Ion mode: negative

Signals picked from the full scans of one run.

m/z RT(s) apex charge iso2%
595.148 987 7.5e0 - -
236.809 988 2.1e1 - -
196.995 988 7.1e0 - -
220.818 989 1.5e1 - -
283.765 989 1.3e1 - -
228.844 989 9.0e0 - -
573.080 989 7.1e0 - -
1002.234 989 6.7e0 - -
184.857 990 3.4e1 - -
325.173 990 3.0e1 - -
216.846 990 2.7e1 - -
198.853 990 1.5e1 - -
146.893 990 1.3e1 - -
132.919 991 2.0e1 - -
385.694 991 1.4e1 - -
425.085 991 1.3e1 - -
135.894 991 1.0e1 - -
523.327 991 9.1e0 - -
240.861 991 9.1e0 - -
397.215 992 3.3e1 - -
101.180 992 5.1e0 - -
167.874 993 8.7e0 - -
158.887 995 2.4e1 - -
116.184 995 2.2e1 - -
368.963 995 1.4e1 - -
118.922 996 2.4e1 - -
715.161 996 1.4e1 - -
384.700 997 2.5e1 - -
483.634 997 8.1e0 - -
353.194 997 7.8e0 - -
116.479 997 4.1e0 - -
126.904 998 2.1e1 - -
122.962 998 9.1e0 - -
789.181 999 1.2e1 - -
518.954 999 1.0e1 - -
243.811 999 9.1e0 - -
610.992 999 4.1e0 - -
381.699 1000 1.2e1 - -
693.534 1000 9.1e0 - -
148.897 1000 4.1e0 - -
